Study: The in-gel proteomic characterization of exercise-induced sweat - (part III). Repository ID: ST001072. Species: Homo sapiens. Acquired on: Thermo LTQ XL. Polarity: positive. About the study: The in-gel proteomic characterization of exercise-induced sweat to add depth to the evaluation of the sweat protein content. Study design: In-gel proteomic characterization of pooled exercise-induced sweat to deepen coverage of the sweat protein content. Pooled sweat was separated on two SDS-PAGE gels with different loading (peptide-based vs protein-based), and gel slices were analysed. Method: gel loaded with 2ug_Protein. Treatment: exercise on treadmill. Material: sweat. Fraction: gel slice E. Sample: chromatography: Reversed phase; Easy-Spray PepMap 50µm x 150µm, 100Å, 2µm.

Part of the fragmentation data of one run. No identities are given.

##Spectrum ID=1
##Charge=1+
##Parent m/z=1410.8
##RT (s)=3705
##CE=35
m/z 850.2 intensiteit 24
m/z 900.3 intensiteit 25
m/z 931.3 intensiteit 36
m/z 937.0 intensiteit 23
m/z 1062.7 intensiteit 20
m/z 1075.8 intensiteit 35
m/z 1219.8 intensiteit 18
m/z 1365.2 intensiteit 38
m/z 1375.4 intensiteit 27
m/z 1378.8 intensiteit 100
$$$$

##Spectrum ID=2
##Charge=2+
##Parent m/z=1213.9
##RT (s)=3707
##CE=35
m/z 1195.5 intensiteit 100
m/z 1281.6 intensiteit 79
m/z 1285.7 intensiteit 66
m/z 1296.0 intensiteit 89
m/z 1324.9 intensiteit 87
m/z 1328.9 intensiteit 78
m/z 1464.1 intensiteit 77
m/z 1465.3 intensiteit 61
m/z 1624.3 intensiteit 87
m/z 1632.7 intensiteit 61
$$$$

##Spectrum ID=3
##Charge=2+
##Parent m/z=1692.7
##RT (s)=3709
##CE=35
m/z 1204.5 intensiteit 62
m/z 1659.9 intensiteit 50
m/z 1667.6 intensiteit 69
m/z 1669.7 intensiteit 61
m/z 1671.5 intensiteit 63
m/z 1760.5 intensiteit 51
m/z 1770.0 intensiteit 54
m/z 1854.2 intensiteit 59
m/z 1863.8 intensiteit 64
m/z 1897.1 intensiteit 100
$$$$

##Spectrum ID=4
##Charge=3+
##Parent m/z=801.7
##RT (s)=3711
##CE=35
m/z 469.4 intensiteit 21
m/z 632.6 intensiteit 49
m/z 723.9 intensiteit 18
m/z 783.7 intensiteit 22
m/z 904.2 intensiteit 33
m/z 968.0 intensiteit 23
m/z 968.7 intensiteit 47
m/z 1106.9 intensiteit 27
m/z 1115.4 intensiteit 100
m/z 1116.1 intensiteit 24
$$$$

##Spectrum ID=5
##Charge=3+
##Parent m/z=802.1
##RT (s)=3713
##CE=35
m/z 469.1 intensiteit 29
m/z 632.3 intensiteit 41
m/z 724.1 intensiteit 31
m/z 755.6 intensiteit 34
m/z 766.5 intensiteit 43
m/z 783.3 intensiteit 56
m/z 885.5 intensiteit 69
m/z 968.2 intensiteit 100
m/z 1055.9 intensiteit 49
m/z 1115.1 intensiteit 76
$$$$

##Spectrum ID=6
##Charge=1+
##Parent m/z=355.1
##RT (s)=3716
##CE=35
m/z 267.0 intensiteit 100
m/z 284.9 intensiteit 13
m/z 336.9 intensiteit 5
m/z 339.1 intensiteit 4
$$$$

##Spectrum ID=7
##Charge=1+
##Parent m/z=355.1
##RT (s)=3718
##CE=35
m/z 266.9 intensiteit 100
m/z 285.0 intensiteit 14
m/z 337.0 intensiteit 4
m/z 339.1 intensiteit 4
$$$$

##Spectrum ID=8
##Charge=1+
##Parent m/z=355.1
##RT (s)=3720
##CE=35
m/z 267.0 intensiteit 100
m/z 284.9 intensiteit 14
m/z 336.9 intensiteit 6
m/z 339.1 intensiteit 4
$$$$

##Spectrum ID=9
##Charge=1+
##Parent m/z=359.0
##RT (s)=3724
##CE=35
m/z 268.1 intensiteit 5
m/z 269.0 intensiteit 7
m/z 270.0 intensiteit 15
m/z 271.0 intensiteit 9
m/z 317.9 intensiteit 7
m/z 327.0 intensiteit 9
m/z 341.0 intensiteit 100
m/z 342.2 intensiteit 3
$$$$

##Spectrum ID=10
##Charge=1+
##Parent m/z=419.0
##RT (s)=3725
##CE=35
m/z 329.0 intensiteit 9
m/z 329.9 intensiteit 20
m/z 331.0 intensiteit 8
m/z 372.9 intensiteit 11
m/z 377.6 intensiteit 10
m/z 382.6 intensiteit 6
m/z 399.0 intensiteit 6
m/z 400.9 intensiteit 100
m/z 403.1 intensiteit 15
m/z 418.8 intensiteit 13
$$$$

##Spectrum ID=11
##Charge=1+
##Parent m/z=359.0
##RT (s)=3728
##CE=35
m/z 268.1 intensiteit 5
m/z 269.1 intensiteit 13
m/z 270.0 intensiteit 20
m/z 271.2 intensiteit 6
m/z 288.1 intensiteit 5
m/z 317.9 intensiteit 12
m/z 322.9 intensiteit 6
m/z 327.0 intensiteit 7
m/z 341.0 intensiteit 100
m/z 358.8 intensiteit 5
$$$$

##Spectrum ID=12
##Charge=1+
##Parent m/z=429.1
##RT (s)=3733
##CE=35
m/z 319.0 intensiteit 6
m/z 341.0 intensiteit 100
m/z 358.6 intensiteit 10
m/z 411.0 intensiteit 7
$$$$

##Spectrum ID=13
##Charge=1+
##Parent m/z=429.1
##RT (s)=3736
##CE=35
m/z 319.0 intensiteit 6
m/z 341.0 intensiteit 100
m/z 358.2 intensiteit 7
m/z 358.9 intensiteit 4
m/z 410.8 intensiteit 9
$$$$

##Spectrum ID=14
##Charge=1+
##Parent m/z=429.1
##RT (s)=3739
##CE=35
m/z 319.0 intensiteit 6
m/z 341.0 intensiteit 100
m/z 358.7 intensiteit 9
m/z 411.0 intensiteit 6
$$$$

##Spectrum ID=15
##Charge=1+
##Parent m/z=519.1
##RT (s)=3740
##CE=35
m/z 249.6 intensiteit 6
m/z 281.1 intensiteit 100
m/z 458.8 intensiteit 9
m/z 472.8 intensiteit 5
m/z 480.8 intensiteit 12
m/z 482.7 intensiteit 33
m/z 483.7 intensiteit 5
m/z 500.9 intensiteit 61
m/z 501.8 intensiteit 32
m/z 503.0 intensiteit 66
$$$$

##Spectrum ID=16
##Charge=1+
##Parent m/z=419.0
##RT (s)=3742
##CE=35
m/z 328.1 intensiteit 6
m/z 329.1 intensiteit 10
m/z 330.0 intensiteit 14
m/z 331.0 intensiteit 5
m/z 377.6 intensiteit 10
m/z 383.0 intensiteit 8
m/z 400.9 intensiteit 100
m/z 402.0 intensiteit 6
m/z 403.0 intensiteit 10
m/z 418.9 intensiteit 6
$$$$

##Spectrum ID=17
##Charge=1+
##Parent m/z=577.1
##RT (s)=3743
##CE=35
m/z 221.0 intensiteit 82
m/z 267.0 intensiteit 22
m/z 281.0 intensiteit 73
m/z 355.2 intensiteit 87
m/z 400.9 intensiteit 21
m/z 415.2 intensiteit 45
m/z 488.8 intensiteit 30
m/z 539.1 intensiteit 22
m/z 540.7 intensiteit 28
m/z 558.9 intensiteit 100
$$$$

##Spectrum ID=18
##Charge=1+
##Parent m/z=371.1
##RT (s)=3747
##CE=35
m/z 128.9 intensiteit 4
m/z 147.0 intensiteit 3
m/z 282.1 intensiteit 3
m/z 352.9 intensiteit 17
m/z 354.4 intensiteit 11
m/z 355.2 intensiteit 100
$$$$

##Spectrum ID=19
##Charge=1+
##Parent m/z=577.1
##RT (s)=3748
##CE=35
m/z 221.0 intensiteit 100
m/z 266.9 intensiteit 27
m/z 281.0 intensiteit 60
m/z 355.1 intensiteit 76
m/z 401.0 intensiteit 31
m/z 415.1 intensiteit 67
m/z 538.5 intensiteit 28
m/z 540.7 intensiteit 39
m/z 558.8 intensiteit 68
m/z 559.6 intensiteit 48
$$$$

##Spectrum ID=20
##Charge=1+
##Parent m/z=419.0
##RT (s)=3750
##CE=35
m/z 328.9 intensiteit 6
m/z 330.1 intensiteit 16
m/z 331.1 intensiteit 10
m/z 346.8 intensiteit 3
m/z 347.7 intensiteit 3
m/z 377.9 intensiteit 8
m/z 382.9 intensiteit 11
m/z 400.9 intensiteit 100
m/z 401.8 intensiteit 6
m/z 403.1 intensiteit 16
$$$$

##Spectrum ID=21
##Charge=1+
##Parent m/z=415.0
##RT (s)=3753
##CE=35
m/z 327.0 intensiteit 100
m/z 344.8 intensiteit 10
m/z 396.8 intensiteit 9
m/z 399.1 intensiteit 4
$$$$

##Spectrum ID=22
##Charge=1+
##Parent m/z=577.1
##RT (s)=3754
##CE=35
m/z 221.1 intensiteit 54
m/z 281.1 intensiteit 89
m/z 354.5 intensiteit 24
m/z 355.2 intensiteit 100
m/z 401.1 intensiteit 23
m/z 415.2 intensiteit 48
m/z 488.9 intensiteit 32
m/z 530.6 intensiteit 30
m/z 558.7 intensiteit 91
m/z 577.5 intensiteit 17
$$$$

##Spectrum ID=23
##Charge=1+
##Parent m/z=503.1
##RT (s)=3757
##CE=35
m/z 221.1 intensiteit 6
m/z 265.1 intensiteit 5
m/z 281.0 intensiteit 100
m/z 298.7 intensiteit 9
m/z 341.0 intensiteit 11
m/z 415.1 intensiteit 30
m/z 484.8 intensiteit 15
m/z 485.8 intensiteit 5
$$$$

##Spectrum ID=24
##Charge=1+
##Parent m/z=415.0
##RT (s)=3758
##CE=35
m/z 327.0 intensiteit 100
m/z 344.9 intensiteit 8
m/z 378.7 intensiteit 4
m/z 396.8 intensiteit 13
m/z 399.0 intensiteit 4
$$$$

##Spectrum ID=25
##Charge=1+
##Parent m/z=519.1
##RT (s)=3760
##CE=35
m/z 281.1 intensiteit 100
m/z 299.2 intensiteit 7
m/z 455.9 intensiteit 7
m/z 473.0 intensiteit 19
m/z 477.8 intensiteit 7
m/z 482.8 intensiteit 22
m/z 500.8 intensiteit 57
m/z 501.9 intensiteit 17
m/z 503.0 intensiteit 65
m/z 518.8 intensiteit 17
$$$$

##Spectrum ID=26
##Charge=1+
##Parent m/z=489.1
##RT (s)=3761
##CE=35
m/z 401.1 intensiteit 100
m/z 418.6 intensiteit 4
m/z 452.9 intensiteit 6
m/z 470.9 intensiteit 19
m/z 471.7 intensiteit 4
m/z 488.9 intensiteit 4
$$$$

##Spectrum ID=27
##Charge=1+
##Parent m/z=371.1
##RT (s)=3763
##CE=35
m/z 146.9 intensiteit 3
m/z 259.0 intensiteit 3
m/z 283.2 intensiteit 3
m/z 352.9 intensiteit 18
m/z 354.0 intensiteit 3
m/z 355.1 intensiteit 100
$$$$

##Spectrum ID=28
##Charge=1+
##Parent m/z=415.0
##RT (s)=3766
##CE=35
m/z 327.0 intensiteit 100
m/z 344.8 intensiteit 11
m/z 396.9 intensiteit 15
m/z 399.1 intensiteit 5
$$$$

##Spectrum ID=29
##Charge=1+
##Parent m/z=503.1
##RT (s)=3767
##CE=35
m/z 221.0 intensiteit 7
m/z 265.2 intensiteit 5
m/z 281.0 intensiteit 100
m/z 298.8 intensiteit 5
m/z 341.1 intensiteit 12
m/z 415.1 intensiteit 25
m/z 484.9 intensiteit 18
m/z 486.2 intensiteit 3
$$$$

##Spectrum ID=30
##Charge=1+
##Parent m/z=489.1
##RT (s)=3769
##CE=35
m/z 401.0 intensiteit 100
m/z 470.8 intensiteit 18
m/z 471.8 intensiteit 6
$$$$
